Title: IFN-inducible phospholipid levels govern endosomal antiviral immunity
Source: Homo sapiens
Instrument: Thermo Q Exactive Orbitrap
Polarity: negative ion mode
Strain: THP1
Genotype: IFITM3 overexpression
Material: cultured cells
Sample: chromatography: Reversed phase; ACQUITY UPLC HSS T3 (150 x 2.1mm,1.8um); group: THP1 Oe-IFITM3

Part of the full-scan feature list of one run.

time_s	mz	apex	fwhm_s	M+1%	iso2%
289	243.1974	1.8e4	9	-	-
289	221.1551	1.3e4	4	-	-
289	313.2399	7.2e3	12	-	-
289	222.9771	7.1e3	14	-	-
289	467.1126	6.4e3	5	-	-
289	211.8505	6.3e3	7	-	-
289	284.1961	5.9e3	9	-	-
289	214.1532	5.5e3	15	-	-
289	461.1544	5.3e3	29	-	-
289	161.8853	5.3e3	20	-	-
289	204.9406	5.0e3	54	-	-
289	280.9609	4.8e3	8	-	-
289	205.1601	4.8e3	31	-	-
289	214.8469	4.7e3	17	-	-
289	790.6002	4.6e3	10	-	-
289	221.9639	4.2e3	131	-	-
291	238.9134	6.6e4	8	-	-
291	200.8590	5.6e4	6	-	-
291	216.8540	4.7e4	5	-	-
291	405.0672	4.7e4	4	-	-
291	347.1887	4.7e4	4	-	-
291	316.8910	4.3e4	5	22	-
291	190.8592	4.3e4	4	-	-
291	243.9003	4.1e4	4	-	-
291	180.8594	3.8e4	6	-	-
291	323.1076	3.7e4	6	-	-
291	309.1544	3.3e4	23	25	-
291	441.1118	3.2e4	4	-	-
291	177.8598	3.1e4	6	-	-
291	161.9132	3.0e4	10	-	-
291	174.8607	3.0e4	6	-	-
291	178.8588	3.0e4	6	-	-
291	423.1383	2.8e4	4	-	-
291	428.0933	2.7e4	4	-	-
291	442.1094	2.7e4	4	-	-
291	385.1086	2.6e4	4	-	-
291	415.1402	2.0e4	4	-	-
291	258.9018	2.0e4	5	-	-
291	407.1608	2.0e4	4	-	-
291	429.1553	1.9e4	4	-	-
291	523.1151	1.9e4	4	-	-
291	363.1264	1.9e4	4	-	-
291	176.8588	1.9e4	6	-	-
291	524.1135	1.7e4	4	-	-
291	212.8499	1.7e4	6	-	-
291	427.0955	1.6e4	4	-	-
291	179.8601	1.6e4	6	-	-
291	182.8614	1.6e4	6	-	-
291	201.8592	1.6e4	4	-	-
291	183.1026	1.6e4	227	-	-
291	237.9174	1.6e4	6	-	-
291	216.8804	1.5e4	4	-	-
291	325.1047	1.3e4	4	-	-
291	213.1135	1.3e4	5	-	-
291	366.1008	1.3e4	5	-	-
291	585.2926	1.3e4	4	-	-
291	270.2167	1.3e4	152	-	-
291	209.8500	1.2e4	6	-	-
291	210.8489	1.2e4	6	-	-
291	182.8565	1.2e4	6	-	-
291	170.8329	1.2e4	5	-	-
291	180.8556	1.2e4	5	-	-
291	409.1228	1.1e4	4	-	-
291	1479.9877	1.1e4	11	-	-
291	150.8890	1.0e4	5	-	-
291	202.9830	1.0e4	6	-	-
291	464.1283	1.0e4	5	-	-
291	235.1344	1.0e4	6	-	-
291	217.8541	1.0e4	6	-	-
291	208.8490	9.8e3	6	-	-
291	199.8510	8.7e3	4	-	-
291	377.1634	8.7e3	4	-	-
291	300.1535	8.4e3	26	-	-
291	198.8645	8.3e3	4	-	-
291	214.8518	8.1e3	5	-	-
291	170.0819	8.1e3	7	-	-
291	271.1925	7.8e3	10	-	-
291	240.9092	7.8e3	6	-	-
291	255.0885	7.8e3	4	-	-
291	295.2654	7.6e3	6	-	-
291	198.9052	7.5e3	5	-	-
291	246.8244	7.4e3	6	-	-
291	1365.9765	7.1e3	29	-	-
291	293.2500	7.1e3	6	-	-
291	179.8567	6.7e3	8	-	-
291	158.0900	6.7e3	30	-	-
291	248.1414	6.6e3	16	-	-
291	227.0419	5.8e3	7	-	-
291	197.0821	5.7e3	17	-	-
291	209.1550	5.3e3	139	-	-
291	228.1692	4.9e3	30	-	-
291	188.0830	4.8e3	27	-	-
291	184.8897	4.5e3	13	-	-
291	187.8888	4.3e3	27	-	-
291	164.0714	4.3e3	14	-	-
292	206.8510	1.1e4	12	-	-
292	371.1636	7.8e3	5	-	-
292	431.1949	6.0e3	7	-	-
292	325.3126	5.0e3	39	-	-
292	184.8586	4.9e3	9	-	-
